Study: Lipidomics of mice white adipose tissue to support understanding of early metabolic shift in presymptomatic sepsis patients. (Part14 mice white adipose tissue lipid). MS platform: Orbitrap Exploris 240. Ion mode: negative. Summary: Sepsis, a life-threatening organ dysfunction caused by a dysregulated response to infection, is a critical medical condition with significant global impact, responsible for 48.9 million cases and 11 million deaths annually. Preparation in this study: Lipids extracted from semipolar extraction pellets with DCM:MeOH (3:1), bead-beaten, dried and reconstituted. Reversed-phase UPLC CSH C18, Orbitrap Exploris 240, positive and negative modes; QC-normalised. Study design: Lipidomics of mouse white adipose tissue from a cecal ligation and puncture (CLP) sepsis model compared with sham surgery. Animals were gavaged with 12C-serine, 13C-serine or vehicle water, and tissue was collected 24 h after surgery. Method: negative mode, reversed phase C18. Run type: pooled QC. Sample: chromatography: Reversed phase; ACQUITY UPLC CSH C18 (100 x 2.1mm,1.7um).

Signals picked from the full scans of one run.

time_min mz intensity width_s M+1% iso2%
13.68 1151.188 2.2e6 5 98 -
13.68 899.646 1.4e6 4 53 -
13.68 1183.193 7.7e5 4 - -
13.69 1153.187 3.4e6 5 75 -
13.69 1213.156 7.7e5 6 78 77
13.70 1130.263 6.3e5 5 107 70
13.70 1388.163 5.5e5 7 - -
13.70 1129.261 5.1e5 5 - -
13.71 870.667 4.3e5 3 53 -
13.71 754.575 3.7e5 5 - -
13.72 1262.179 1.4e6 11 103 -
13.72 1324.106 1.1e6 4 102 80
13.72 1323.105 7.7e5 5 - -
13.72 1257.144 6.9e5 5 68 -
13.72 1252.149 5.4e5 6 - -
13.73 844.651 7.7e5 5 50 -
13.73 683.527 5.3e5 3 - -
13.73 1148.183 3.4e5 7 - -
13.74 1009.130 1.6e6 12 99 92
13.74 1289.172 1.0e6 8 107 95
13.74 1372.146 7.0e5 7 - -
13.74 1386.165 5.6e5 7 - -
13.74 886.653 4.9e5 5 - -
13.74 1146.183 4.5e5 8 - -
13.75 1206.060 2.3e6 4 94 61
13.75 1205.060 1.7e6 5 - -
13.75 1329.195 1.1e6 20 55 37
13.75 1295.109 1.1e6 6 115 -
13.75 1251.066 8.2e5 5 124 -
13.75 1379.220 6.4e5 16 136 -
13.75 1084.147 6.1e5 4 - -
13.75 860.638 5.7e5 6 63 -
13.75 1065.223 4.3e5 3 - -
13.75 1070.097 3.7e5 15 - -
13.75 1083.147 3.3e5 6 - -
13.76 1085.218 1.0e6 6 88 85
13.76 206.973 8.3e5 16 - -
13.76 1066.225 4.7e5 3 87 -
13.76 1384.075 4.6e5 5 97 60
13.76 1447.125 3.4e5 5 - -
13.77 661.109 1.1e6 4 50 35
13.77 1183.201 6.0e5 3 58 -
13.77 1323.306 4.6e5 7 100 -
13.77 1174.203 3.5e5 3 - -
13.78 521.083 2.7e6 5 49 27
13.78 1031.157 2.2e6 4 - -
13.78 861.183 1.9e6 3 81 66
13.78 1150.091 7.5e5 10 - -
13.78 1042.125 6.3e5 3 55 -
13.78 1075.166 6.2e5 3 - -
13.78 977.231 4.9e5 5 95 94
13.78 1028.245 4.7e5 7 44 -
13.78 1040.124 4.2e5 4 78 -
13.80 1222.126 2.8e6 10 47 21
13.80 968.228 1.9e6 3 96 96
13.80 1192.098 1.8e6 3 95 56
13.80 1155.186 1.6e6 10 - -
13.80 1191.097 1.4e6 4 - -
13.80 1431.116 1.1e6 20 - -
13.80 1339.066 1.0e6 7 75 47
13.80 1026.247 9.3e5 4 - -
13.80 1025.242 7.9e5 16 - -
13.80 1337.069 7.8e5 5 98 -
13.80 249.978 7.1e5 16 - -
13.80 1050.152 6.5e5 4 93 89
13.80 235.926 6.0e5 14 - -
13.81 879.123 1.2e6 4 56 26
13.81 709.543 4.2e5 3 - -
13.81 1188.142 4.1e5 6 65 59
13.81 1216.129 3.5e5 4 - -
13.82 1203.282 9.5e5 3 104 101
13.82 787.074 5.3e5 6 71 49
13.82 1302.204 4.6e5 14 - -
13.82 304.914 4.3e5 15 - -
13.83 1039.215 3.3e6 6 102 95
13.83 1323.106 1.3e6 4 112 -
13.83 1077.188 5.3e5 6 67 67
13.83 1440.192 4.3e5 12 107 -
13.83 1340.258 3.4e5 8 - -
13.84 1070.279 9.2e5 3 84 -
13.84 1069.279 8.2e5 3 - -
13.85 1101.256 3.6e6 4 - -
13.85 567.088 3.2e6 4 47 -
13.85 1011.129 1.2e6 5 - -
13.85 1173.228 7.5e5 3 41 -
13.85 638.573 7.3e5 3 55 -
13.85 710.630 6.4e5 4 51 -
13.85 1390.004 5.8e5 3 91 103
13.85 1144.127 5.2e5 5 - -
13.85 772.586 4.5e5 5 - -
13.85 1389.005 3.9e5 4 - -
13.85 570.086 3.8e5 5 - -
13.86 1169.238 3.6e6 4 90 93
13.86 1146.093 3.3e6 5 99 67
13.86 1091.222 3.3e6 3 84 106
13.86 1145.094 2.8e6 11 - -
13.86 461.116 2.5e6 4 - -
13.86 803.105 1.8e6 5 - -
13.86 804.106 1.6e6 4 76 -
13.86 893.155 1.3e6 3 76 68
